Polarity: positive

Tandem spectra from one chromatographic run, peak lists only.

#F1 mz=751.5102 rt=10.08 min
751.512:100 749.832:22 749.501:40 749.309:10 749.161:10 748.498:13 734.897:10 709.727:11 686.469:10 685.478:11 496.833:11 496.328:25 487.330:13 441.655:13 409.273:18 383.269:10 337.223:9 307.943:10 307.703:10 189.160:9 173.076:16 113.136:9 97.098:13 87.053:12

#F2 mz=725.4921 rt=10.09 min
725.494:20 687.442:15 686.437:48 685.437:100 664.465:9 663.459:11 607.395:3 552.333:4 551.329:5 495.268:3 439.197:4

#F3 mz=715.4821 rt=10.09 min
715.476:100 713.969:14 713.477:10 713.017:16 712.478:15 712.040:12 700.138:10 625.331:10 543.889:12 447.296:13 445.273:12 431.212:12 408.255:16 389.245:11 379.236:12 296.197:10 273.845:13 215.164:13 166.129:20 117.087:17 106.969:10 87.044:10 85.100:12

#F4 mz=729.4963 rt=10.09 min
729.494:16 726.834:4 726.528:4 726.487:5 726.183:5 726.001:3 725.830:17 725.491:7 687.443:13 686.438:45 685.436:100

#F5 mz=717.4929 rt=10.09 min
715.814:100 715.483:73 714.798:7 714.756:6 713.955:6 713.306:7 663.460:10 648.717:6 554.353:8 551.324:18 495.828:6 495.265:12 439.213:11 399.764:6 356.733:7 341.709:7 331.202:9 329.216:6 329.158:7 311.212:6 302.208:6 287.184:8 285.847:9 267.173:5 243.162:7 214.135:8 202.044:6 185.106:7

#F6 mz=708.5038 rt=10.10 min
706.816:52 706.483:100 706.389:5 706.151:75 705.489:4 705.149:4 680.460:3 664.462:4 607.400:5 496.345:4 495.261:4 327.084:4 253.844:4

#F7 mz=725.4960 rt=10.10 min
725.497:28 723.988:4 723.508:4 723.004:4 722.803:3 706.494:4 703.450:4 687.479:4 687.431:7 686.441:37 685.432:100 664.475:5 663.456:14 551.322:4 495.266:6 439.202:4

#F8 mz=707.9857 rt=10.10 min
707.978:14 706.481:100 706.228:5 706.147:94 706.011:4 705.822:3 705.496:3 705.233:3 705.010:3 704.822:3 704.506:8 704.012:3 663.454:5 583.888:3 551.333:4 496.815:4 345.223:3 215.139:3 186.126:6 175.132:3 99.078:3

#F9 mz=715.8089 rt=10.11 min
715.815:100 713.829:24 713.588:16 712.823:14 712.472:23 712.151:24 710.727:13 708.487:14 700.155:15 662.445:13 632.453:14 593.395:16 584.292:13 574.874:17 487.514:13 481.163:14 466.336:13 438.293:14 317.219:13 286.861:20 286.180:13 276.845:17 267.177:14 235.173:18 215.147:13 197.105:13 117.091:14 81.033:15

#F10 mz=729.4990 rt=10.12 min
729.493:41 727.497:9 727.153:5 726.838:5 726.500:39 726.173:44 725.834:70 725.533:13 725.483:22 717.460:5 707.168:6 707.052:5 706.837:10 703.469:4 701.040:5 687.454:11 686.599:6 686.438:69 686.367:6 685.437:100 681.677:4 620.997:4 573.308:5 406.990:7 393.034:5 309.276:11 299.296:4 123.032:4

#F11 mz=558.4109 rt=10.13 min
558.409:100 556.301:7 555.294:10 538.050:7 516.892:6 515.288:6 514.998:6 514.867:6 501.306:8 465.030:6 416.059:7 409.198:8 393.888:6 390.124:7 326.151:6 251.124:6 245.005:8 237.119:6 233.150:7 226.113:6 223.094:7 208.888:6 207.063:8 195.093:6 184.884:6 175.133:7 99.116:8 89.061:6

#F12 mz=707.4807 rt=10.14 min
707.482:100 705.709:13 705.464:11 704.034:10 672.446:15 655.923:13 641.428:11 583.922:9 554.369:25 493.667:11 467.303:12 447.279:10 438.281:16 429.276:10 389.276:10 351.238:11 309.282:12 267.176:11 248.174:10 247.834:11 229.151:10 221.015:11 215.140:16 81.072:10
